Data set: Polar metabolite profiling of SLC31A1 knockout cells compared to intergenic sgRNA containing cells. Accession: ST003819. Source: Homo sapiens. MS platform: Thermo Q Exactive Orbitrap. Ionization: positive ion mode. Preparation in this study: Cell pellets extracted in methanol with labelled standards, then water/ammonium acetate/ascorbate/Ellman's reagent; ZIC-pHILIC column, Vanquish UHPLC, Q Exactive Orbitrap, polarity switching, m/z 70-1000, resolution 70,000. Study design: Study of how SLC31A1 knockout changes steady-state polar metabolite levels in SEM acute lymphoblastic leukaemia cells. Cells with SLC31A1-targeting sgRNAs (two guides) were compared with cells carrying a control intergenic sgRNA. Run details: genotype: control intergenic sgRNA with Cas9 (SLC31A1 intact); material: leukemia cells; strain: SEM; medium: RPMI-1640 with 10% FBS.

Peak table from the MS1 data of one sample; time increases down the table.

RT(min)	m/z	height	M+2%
14.35	175.111	1.1e6	-
14.35	116.071	7.5e5	-
14.35	396.214	2.8e5	-
14.37	130.097	1.9e6	-
14.37	175.179	4.5e5	-
14.37	157.108	3.0e5	-
14.39	177.123	6.0e5	-
14.39	187.131	2.5e5	-
14.41	152.047	1.5e6	-
14.41	175.113	7.8e5	-
14.41	185.120	3.0e5	-
14.43	155.107	4.2e5	-
14.43	175.182	3.3e5	-
14.51	112.087	3.4e5	-
14.66	102.055	1.7e6	-
14.74	189.135	7.4e5	-
14.86	102.055	1.8e6	-
15.02	205.082	7.2e5	-
15.02	146.165	5.4e5	-
15.30	102.055	1.7e6	-
15.54	262.888	5.7e5	-
15.58	257.933	1.6e6	-
15.58	337.899	1.3e6	-
15.58	284.870	2.3e5	-
15.62	166.071	1.6e6	-
15.62	102.055	1.4e6	-
15.62	342.854	3.2e5	-
15.85	212.086	2.7e5	-
16.51	102.055	1.7e6	-
16.51	120.066	1.2e6	-
16.51	176.103	2.4e5	-
16.65	212.087	2.4e5	-
16.67	117.066	3.4e5	-
16.83	147.076	9.9e5	-
16.93	177.087	3.8e5	-
17.11	261.121	4.5e5	-
17.29	172.133	1.1e6	-
17.39	120.066	6.3e5	-
17.47	128.953	1.4e6	-
17.47	143.040	5.7e5	-
17.47	193.095	2.8e5	-
17.55	250.051	7.6e5	-
17.55	374.903	3.2e5	-
17.57	72.081	7.5e5	-
17.59	105.066	4.1e5	-
17.65	135.076	5.3e5	-
17.65	89.107	4.9e5	-
17.65	296.926	2.2e5	-
17.85	194.115	5.4e5	-
17.85	316.188	3.7e5	-
17.91	84.963	2.2e5	-
17.95	128.947	1.8e6	-
17.95	147.169	3.5e5	-
17.97	253.059	2.9e5	-
17.99	128.991	1.4e6	-
17.99	128.945	1.0e6	-
17.99	84.963	3.4e5	-
17.99	286.928	2.6e5	-
18.01	128.914	1.8e6	-
18.01	128.960	1.5e6	-
18.01	864.782	7.7e5	-
18.01	128.968	4.9e5	-
18.01	979.765	4.8e5	-
18.01	234.933	3.3e5	-
18.01	656.831	3.3e5	-
18.01	907.777	3.0e5	-
18.01	168.938	2.9e5	-
18.01	426.868	2.8e5	-
18.03	884.792	2.1e6	-
18.03	526.883	2.0e6	-
18.03	128.993	1.8e6	-
18.03	711.755	1.1e6	-
18.03	234.905	8.2e5	-
18.03	656.801	6.4e5	-
18.03	948.764	6.3e5	-
18.03	802.782	6.1e5	-
18.03	932.702	5.0e5	-
18.03	709.782	4.6e5	-
18.03	128.944	4.6e5	-
18.03	842.799	4.5e5	-
18.03	340.860	3.9e5	-
18.03	919.737	3.0e5	-
18.03	751.772	2.8e5	-
18.03	104.008	2.8e5	-
18.03	866.723	2.6e5	-
18.03	949.266	2.2e5	-
18.05	612.837	1.1e6	-
18.05	990.756	1.1e6	-
18.05	634.819	1.0e6	-
18.05	694.846	1.0e6	-
18.05	685.828	9.9e5	-
18.05	581.837	9.8e5	-
18.05	769.810	9.7e5	-
18.05	727.819	9.2e5	-
18.05	550.838	8.4e5	-
18.05	687.800	8.4e5	-
18.05	610.864	8.3e5	-
18.05	833.784	7.6e5	-
18.05	771.782	6.2e5	-
18.05	645.809	6.1e5	-
